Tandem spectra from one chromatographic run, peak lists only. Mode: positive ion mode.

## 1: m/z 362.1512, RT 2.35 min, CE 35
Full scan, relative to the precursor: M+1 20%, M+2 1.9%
Big peaks (50-100%): 124.1569 133.9219 134.9364 158.8479 250.1264 263.1081

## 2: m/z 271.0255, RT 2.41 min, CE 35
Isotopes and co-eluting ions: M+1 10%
Big peaks (50-100%): 144.9821
Mid-size peaks (15-50%): 127.9556 145.9662 162.9926 187.9879
Small peaks (0-15%): 57.0697 66.9507 85.9451 126.9715 163.9764 169.9771 186.0087 187.9769 205.9870 205.9984 211.0035 229.9986 248.0093

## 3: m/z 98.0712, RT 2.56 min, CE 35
Big peaks (50-100%): 42.0337 57.0445 81.0444 98.0709
Mid-size peaks (15-50%): 54.0336 56.0493
Small peaks (0-15%): 41.0382 53.0003 70.0650

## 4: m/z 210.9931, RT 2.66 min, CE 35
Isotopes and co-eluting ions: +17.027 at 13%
Big peaks (50-100%): 43.0177 55.0541 67.0540 81.0446 81.0695 95.0852
Mid-size peaks (15-50%): 48.0477 63.9606 69.0697 77.0426 79.0540 85.9452 97.9938 109.1009 136.0409

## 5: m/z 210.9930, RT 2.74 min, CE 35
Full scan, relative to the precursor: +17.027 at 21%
Big peaks (50-100%): 43.0177 55.0540 67.0540 81.0446 81.0697 95.0851
Mid-size peaks (15-50%): 41.9991 78.0763 103.0044 109.1006 124.9785

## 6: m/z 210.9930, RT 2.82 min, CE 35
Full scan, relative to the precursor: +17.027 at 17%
Big peaks (50-100%): 43.0177 55.0541 67.0541 81.0446 81.0696 95.0851
Mid-size peaks (15-50%): 41.0385 69.0696 91.0536 95.0600 105.8528 109.1004 112.9870 203.8036

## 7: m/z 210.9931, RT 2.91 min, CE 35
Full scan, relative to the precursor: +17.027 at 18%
Big peaks (50-100%): 55.0540 67.0540 81.0446 95.0854
Mid-size peaks (15-50%): 43.0177 81.0696 150.9046 190.9270

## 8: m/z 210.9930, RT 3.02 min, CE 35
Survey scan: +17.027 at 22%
Big peaks (50-100%): 55.0540 67.0539 95.0852
Mid-size peaks (15-50%): 41.9753 43.0178 47.0074 71.9432 73.0074 81.0445 81.0696 99.9884 160.0406

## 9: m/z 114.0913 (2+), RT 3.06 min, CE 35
Big peaks (50-100%): 114.0909
Mid-size peaks (15-50%): 44.0493
Small peaks (0-15%): 43.0288 43.0540 44.0129 55.0541 67.0539 69.0696 79.0539 81.5992 92.1812 96.0804 97.0649 126.3907 149.5937 149.6058 149.6187 208.2143

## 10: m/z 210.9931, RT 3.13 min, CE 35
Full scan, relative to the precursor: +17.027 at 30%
Big peaks (50-100%): 41.0385 43.0177 55.0176 55.0542 67.0539 77.0836 81.0698 160.0482

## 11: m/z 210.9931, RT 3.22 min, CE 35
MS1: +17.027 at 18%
Big peaks (50-100%): 81.0697 95.0852
Mid-size peaks (15-50%): 43.0177 72.0868 73.0973 81.0443 91.0537 105.0698 137.1590

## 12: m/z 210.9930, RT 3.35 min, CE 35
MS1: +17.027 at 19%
Big peaks (50-100%): 43.0177 55.0540 67.0540 69.0696 79.0539 81.0695 95.0853
Mid-size peaks (15-50%): 50.9758 57.0697 70.0864 113.0844 119.0597

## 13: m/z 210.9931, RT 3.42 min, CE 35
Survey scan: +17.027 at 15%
Big peaks (50-100%): 43.0177 55.0541 67.0539 81.0696 95.0854
Mid-size peaks (15-50%): 49.9166 57.0697 71.9286 74.9065 77.0956 81.0443 121.8479 129.8266 153.8306 191.2104 206.9384

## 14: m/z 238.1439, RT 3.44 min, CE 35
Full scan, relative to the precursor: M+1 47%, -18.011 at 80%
Big peaks (50-100%): 102.0910 149.0957
Mid-size peaks (15-50%): 44.0493 70.0649 72.0441 109.0643 121.0643 220.1325
Small peaks (0-15%): 56.0228 62.0597 84.0805 87.0437 91.0541 156.0529 160.0026 175.0996 176.1073 238.1435

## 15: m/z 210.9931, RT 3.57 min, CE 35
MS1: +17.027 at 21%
Big peaks (50-100%): 43.0177 55.0541 67.0541 69.0698 81.0695 95.0851
Mid-size peaks (15-50%): 41.0384 42.0336 45.9394 57.0733 79.8732 95.0603 125.0961 130.9207 193.1325

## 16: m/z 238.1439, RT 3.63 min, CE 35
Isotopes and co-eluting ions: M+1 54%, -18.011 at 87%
Big peaks (50-100%): 102.0910 149.0957
Mid-size peaks (15-50%): 109.0644 121.0643
Small peaks (0-15%): 44.0493 45.0334 62.0598 70.0648 72.0441 87.0437 91.0539 110.0965 117.0693 160.0753 171.8255 175.0986 220.1324 238.1432

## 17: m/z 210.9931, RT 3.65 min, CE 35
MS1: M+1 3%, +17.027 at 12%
Big peaks (50-100%): 43.0176 55.0541 67.0540 81.0695 95.0853
Mid-size peaks (15-50%): 61.9880 68.0900 79.0538 81.0446 82.9206 109.0756 113.0245 118.9502 133.8870 146.9658 193.1333 194.7973

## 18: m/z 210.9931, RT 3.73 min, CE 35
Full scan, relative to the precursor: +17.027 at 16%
Big peaks (50-100%): 43.0176 55.0540 67.0540 81.0696 93.0697 95.0852
Mid-size peaks (15-50%): 50.9238 52.0617 57.0695 69.0696 79.0541 91.0538 116.8766 171.8463

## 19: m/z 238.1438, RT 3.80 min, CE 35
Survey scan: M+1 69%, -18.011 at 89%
Big peaks (50-100%): 102.0910 149.0957
Mid-size peaks (15-50%): 44.0493 62.0598 72.0441 121.0644 220.1326
Small peaks (0-15%): 45.0334 70.0648 84.0805 87.0438 91.0541 109.0644 115.0536 160.0752 161.2022 175.0982 238.1432

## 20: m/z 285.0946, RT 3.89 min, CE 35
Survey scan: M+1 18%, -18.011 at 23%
Big peaks (50-100%): 285.0938
Mid-size peaks (15-50%): 183.1017 253.0673 257.0623 268.0913
Small peaks (0-15%): 61.9356 61.9700 78.1100 100.8918 229.0311 238.0455 239.7691 241.0677 258.3143 275.2896 277.8012 282.3526

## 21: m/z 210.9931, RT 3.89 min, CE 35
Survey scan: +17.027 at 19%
Big peaks (50-100%): 43.0178 55.0540 67.0540 69.0694 81.0696 91.1254 95.0853
Mid-size peaks (15-50%): 41.0385 54.9155 73.9565 79.0540 104.8473

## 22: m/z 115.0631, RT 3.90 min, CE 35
Big peaks (50-100%): 44.0493 45.0526
Small peaks (0-15%): 43.0289 45.0463 115.0628

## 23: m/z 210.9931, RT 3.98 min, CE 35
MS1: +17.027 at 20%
Big peaks (50-100%): 43.0177 55.0541 67.0542 81.0697 95.0853 198.1903
Mid-size peaks (15-50%): 41.9266 69.9872 74.0456 94.0887 127.0429

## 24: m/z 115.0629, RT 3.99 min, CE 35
Big peaks (50-100%): 44.0493 45.0526
Small peaks (0-15%): 43.0289 45.0463 115.0629

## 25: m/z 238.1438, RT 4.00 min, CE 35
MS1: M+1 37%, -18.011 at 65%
Big peaks (50-100%): 102.0910 149.0957
Mid-size peaks (15-50%): 44.0493 121.0644 220.1329
Small peaks (0-15%): 43.0176 45.0334 57.0556 62.0598 72.0443 84.0804 87.0438 91.0539 109.0645 125.1068 135.1101 175.0990 238.1433

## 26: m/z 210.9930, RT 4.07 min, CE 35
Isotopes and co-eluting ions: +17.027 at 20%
Big peaks (50-100%): 55.0541 67.0540
Mid-size peaks (15-50%): 43.0177 83.0852 95.0853 154.0873 175.8941 175.9346

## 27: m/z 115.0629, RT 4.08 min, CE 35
Big peaks (50-100%): 44.0493 45.0526
Small peaks (0-15%): 43.0289 45.0463 115.0629

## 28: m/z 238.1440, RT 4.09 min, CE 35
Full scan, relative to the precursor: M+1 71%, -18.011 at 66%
Big peaks (50-100%): 102.0910 149.0957
Mid-size peaks (15-50%): 44.0493 121.0643
Small peaks (0-15%): 51.0093 62.0598 72.0442 87.0438 91.0540 109.0643 125.1069 160.0755 174.0906 175.0987 200.8519 220.1330 238.1433

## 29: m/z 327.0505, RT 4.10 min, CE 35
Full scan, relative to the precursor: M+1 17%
Big peaks (50-100%): 114.0658

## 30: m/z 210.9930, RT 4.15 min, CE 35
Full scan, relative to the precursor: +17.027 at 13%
Big peaks (50-100%): 43.0177 55.0540 67.0540 81.0696 95.0854
Mid-size peaks (15-50%): 124.9396

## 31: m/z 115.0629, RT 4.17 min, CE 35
Big peaks (50-100%): 44.0493 45.0527
Small peaks (0-15%): 43.0289 45.0463 115.0629

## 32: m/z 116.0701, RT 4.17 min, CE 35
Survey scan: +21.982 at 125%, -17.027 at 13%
Big peaks (50-100%): 44.0493
Mid-size peaks (15-50%): 45.0527 61.9619 62.0257 75.0477

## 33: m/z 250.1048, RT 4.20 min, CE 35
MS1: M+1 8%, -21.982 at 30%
Big peaks (50-100%): 114.0658
Mid-size peaks (15-50%): 44.0493

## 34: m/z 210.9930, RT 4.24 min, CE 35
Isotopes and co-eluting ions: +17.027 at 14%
Big peaks (50-100%): 43.0178 47.9721 55.0540 67.0541 95.0853 113.9495
Mid-size peaks (15-50%): 43.9967 49.0547

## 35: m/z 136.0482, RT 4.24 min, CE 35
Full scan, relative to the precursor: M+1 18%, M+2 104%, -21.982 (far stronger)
Big peaks (50-100%): 42.9723 52.9556 55.9159 92.8615 109.8928

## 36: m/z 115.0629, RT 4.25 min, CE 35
Big peaks (50-100%): 44.0493 45.0526
Small peaks (0-15%): 43.0289 45.0463 115.0628

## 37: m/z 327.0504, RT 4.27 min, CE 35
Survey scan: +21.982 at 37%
Big peaks (50-100%): 114.0658

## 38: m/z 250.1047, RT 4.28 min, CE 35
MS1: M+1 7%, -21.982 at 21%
Big peaks (50-100%): 114.0658
Small peaks (0-15%): 44.0493

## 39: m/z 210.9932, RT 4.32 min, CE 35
Big peaks (50-100%): 43.0178 55.0542 67.0541 109.1014 142.1551
Mid-size peaks (15-50%): 78.9825 95.0853 134.1659

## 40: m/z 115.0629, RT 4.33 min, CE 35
Big peaks (50-100%): 44.0493 45.0527
Small peaks (0-15%): 43.0289 45.0463 115.0628

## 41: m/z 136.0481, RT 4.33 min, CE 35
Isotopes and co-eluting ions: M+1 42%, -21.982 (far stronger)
Big peaks (50-100%): 41.2230 52.3559 61.9588 75.4031 79.2030 80.5427 91.4578 99.2450 106.1069

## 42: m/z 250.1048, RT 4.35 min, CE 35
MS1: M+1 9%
Big peaks (50-100%): 114.0658
Mid-size peaks (15-50%): 44.0493

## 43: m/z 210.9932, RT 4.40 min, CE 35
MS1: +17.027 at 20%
Big peaks (50-100%): 41.0385 43.0177 55.0542 81.0696 95.0852
Mid-size peaks (15-50%): 57.0697 67.0540 81.0445 93.0696 155.8075 205.0507

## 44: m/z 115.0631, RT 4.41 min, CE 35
Big peaks (50-100%): 44.0493 45.0526
Small peaks (0-15%): 43.0289 45.0463 87.0743 115.0628

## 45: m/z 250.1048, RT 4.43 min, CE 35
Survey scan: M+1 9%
Big peaks (50-100%): 114.0658
Mid-size peaks (15-50%): 44.0493

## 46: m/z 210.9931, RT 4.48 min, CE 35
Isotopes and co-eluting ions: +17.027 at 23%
Big peaks (50-100%): 43.0177 55.0541 67.0539 81.0696 95.0851
Mid-size peaks (15-50%): 41.0384 57.0696 92.9707 148.9713 151.1227 163.1669 167.1438

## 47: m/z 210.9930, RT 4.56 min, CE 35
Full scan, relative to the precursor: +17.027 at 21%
Big peaks (50-100%): 43.0177 55.0540 67.0539 81.0697 91.0540 95.0852
Mid-size peaks (15-50%): 57.0697 59.0599 69.0695 168.0244 183.7988

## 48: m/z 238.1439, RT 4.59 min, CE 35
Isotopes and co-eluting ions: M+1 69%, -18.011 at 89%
Big peaks (50-100%): 102.0910 149.0957
Mid-size peaks (15-50%): 121.0644 220.1329
Small peaks (0-15%): 44.0493 57.0698 62.0598 70.0648 70.9577 72.0441 84.0805 87.0439 91.0540 109.0645 143.8186 175.0992 179.1537 238.1430

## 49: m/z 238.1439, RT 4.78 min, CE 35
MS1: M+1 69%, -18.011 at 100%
Big peaks (50-100%): 102.0910 121.0644 149.0956
Mid-size peaks (15-50%): 62.0597 70.0648 72.0441 220.1325
Small peaks (0-15%): 44.0493 46.0116 57.0697 69.0696 84.0805 87.0438 91.0539 109.0644 110.0961 175.0983 238.1429

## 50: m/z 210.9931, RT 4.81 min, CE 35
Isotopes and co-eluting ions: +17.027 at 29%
Big peaks (50-100%): 43.0177 55.0540 67.0540 81.0444 81.0695 95.0854
Mid-size peaks (15-50%): 41.0384 41.0570 51.9186 59.0601 69.0697 79.0541 83.0853 95.0599 109.0289 163.0239

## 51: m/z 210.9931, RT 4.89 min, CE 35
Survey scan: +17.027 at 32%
Big peaks (50-100%): 43.0177 55.0541 59.0600 67.0539 81.0697
Mid-size peaks (15-50%): 50.9649 57.0697 80.0006 95.0854 103.9320 136.1658 147.1270 155.0339

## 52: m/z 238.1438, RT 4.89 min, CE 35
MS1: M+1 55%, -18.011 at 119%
Big peaks (50-100%): 102.0910 121.0644 149.0957
Mid-size peaks (15-50%): 44.0493 62.0597 70.0648 72.0441 220.1324
Small peaks (0-15%): 51.0547 55.0540 58.0648 84.0805 95.0605 109.0645 110.0963 160.0751 175.0994 238.1426

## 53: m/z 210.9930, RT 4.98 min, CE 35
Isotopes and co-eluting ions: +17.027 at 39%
Big peaks (50-100%): 43.0177 55.0540 67.0540 81.0697 95.0852
Mid-size peaks (15-50%): 42.9993 69.0695 103.0091 190.0364 193.1326

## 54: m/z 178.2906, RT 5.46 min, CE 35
Big peaks (50-100%): 91.0539
Mid-size peaks (15-50%): 58.0649 119.0489
Small peaks (0-15%): 60.9550

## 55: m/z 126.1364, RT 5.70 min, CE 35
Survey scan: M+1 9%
Big peaks (50-100%): 41.0384 42.0337 62.0884 69.0333 81.0443 109.0394 109.0757
Mid-size peaks (15-50%): 44.9852 69.0446 82.0648 97.0644 110.1425

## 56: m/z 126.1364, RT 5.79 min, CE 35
Big peaks (50-100%): 41.0385 62.0885 69.0332 81.0445
Mid-size peaks (15-50%): 41.9092 61.0917 83.9538

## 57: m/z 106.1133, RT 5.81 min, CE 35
Big peaks (50-100%): 60.0805 106.1108
Mid-size peaks (15-50%): 41.6125 50.7252 53.5308 62.5487 62.7884 68.1265 75.2010 85.8516

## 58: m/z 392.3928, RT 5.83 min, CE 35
Big peaks (50-100%): 59.0601 149.0227
Mid-size peaks (15-50%): 53.0133 57.9555 88.0240 174.8381 178.2123 197.2304 215.9855 263.3231

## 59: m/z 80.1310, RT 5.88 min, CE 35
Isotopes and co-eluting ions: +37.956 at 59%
Big peaks (50-100%): 62.0884
Mid-size peaks (15-50%): 44.0463 60.0743

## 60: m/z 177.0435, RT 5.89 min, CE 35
Big peaks (50-100%): 43.9141 44.0494 45.0333 101.0293 134.0958

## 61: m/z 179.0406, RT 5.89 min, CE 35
Big peaks (50-100%): 73.0281 120.0804 139.0504
Mid-size peaks (15-50%): 45.0333 46.9935 60.9404 133.0590

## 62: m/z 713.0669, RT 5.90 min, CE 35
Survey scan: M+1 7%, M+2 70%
Big peaks (50-100%): 177.0434 179.0405 285.0469
Mid-size peaks (15-50%): 71.0369 181.0375 283.0497 287.0440 338.0500 340.0469
Small peaks (0-15%): 73.0340 88.0635 230.0467 232.0436 289.0414 336.0529 339.0484 342.0442 393.0499

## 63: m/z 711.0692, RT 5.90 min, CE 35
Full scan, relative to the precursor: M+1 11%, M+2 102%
Big peaks (50-100%): 177.0433 179.0403 283.0495 285.0467
Mid-size peaks (15-50%): 71.0369 287.0438 336.0526 338.0498
Small peaks (0-15%): 73.0340 88.0635 181.0375 230.0464 232.0436 340.0468 391.0535

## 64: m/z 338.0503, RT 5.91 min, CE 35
Big peaks (50-100%): 71.0366 253.1043
Mid-size peaks (15-50%): 52.9036 116.9150 127.0823 167.0664 212.9945 295.0763

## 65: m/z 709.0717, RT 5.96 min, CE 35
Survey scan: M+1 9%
Big peaks (50-100%): 177.0431 283.0494
Mid-size peaks (15-50%): 179.0401 285.0465 336.0525
Small peaks (0-15%): 71.0367 88.0633 230.0466 338.0498

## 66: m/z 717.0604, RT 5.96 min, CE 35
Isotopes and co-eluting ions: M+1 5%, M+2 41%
Big peaks (50-100%): 179.0402 181.0372 287.0437
Mid-size peaks (15-50%): 177.0431 285.0467 289.0407 340.0466 342.0438
Small peaks (0-15%): 71.0368 73.0338 88.0633 183.0341 232.0434 234.0406 283.0493 291.0375 338.0498 344.0410

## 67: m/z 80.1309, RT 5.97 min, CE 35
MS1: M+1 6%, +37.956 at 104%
Big peaks (50-100%): 62.0884
Mid-size peaks (15-50%): 42.9582 44.0462 55.0481 60.0744

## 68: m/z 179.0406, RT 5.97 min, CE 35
Big peaks (50-100%): 40.9153 41.7929 52.8837 54.8618 73.0282 73.2609 89.1852 125.1228 139.5667

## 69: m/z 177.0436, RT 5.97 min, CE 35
Big peaks (50-100%): 44.0492 45.0334 49.0387 58.9117 59.0503 72.9809 134.0963

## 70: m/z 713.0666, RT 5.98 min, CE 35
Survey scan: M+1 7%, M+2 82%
Big peaks (50-100%): 177.0431 179.0401
Mid-size peaks (15-50%): 181.0371 283.0494 285.0465 287.0435 338.0497 340.0465
Small peaks (0-15%): 289.0410 336.0527 339.0481 342.0437

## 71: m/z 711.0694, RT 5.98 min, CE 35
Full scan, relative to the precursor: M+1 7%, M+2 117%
Big peaks (50-100%): 177.0431 179.0401 285.0465
Mid-size peaks (15-50%): 283.0494 338.0496
Small peaks (0-15%): 71.0367 181.0371 232.0436 287.0436 336.0526 340.0464

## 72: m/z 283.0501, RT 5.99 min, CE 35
Big peaks (50-100%): 49.0591 66.0585 89.0591 162.1133 245.8899

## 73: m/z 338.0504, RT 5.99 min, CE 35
Big peaks (50-100%): 56.0806 71.0369 88.0635 120.0406 161.0913 227.9268 300.1263 307.8751

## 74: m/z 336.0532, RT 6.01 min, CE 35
Big peaks (50-100%): 57.0696 74.9556 87.8668 89.0597 108.1318 146.0590 226.1885

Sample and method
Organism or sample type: Homo sapiens
MS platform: Thermo Orbitrap Fusion Lumos Tribrid
Study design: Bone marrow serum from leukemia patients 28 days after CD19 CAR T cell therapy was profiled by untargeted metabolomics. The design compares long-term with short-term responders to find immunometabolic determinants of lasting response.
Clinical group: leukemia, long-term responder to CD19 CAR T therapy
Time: day 28 after CAR T infusion
Material: bone marrow serum
Treatment: CD19 CAR T cell therapy
Method: HILIC positive
Dataset: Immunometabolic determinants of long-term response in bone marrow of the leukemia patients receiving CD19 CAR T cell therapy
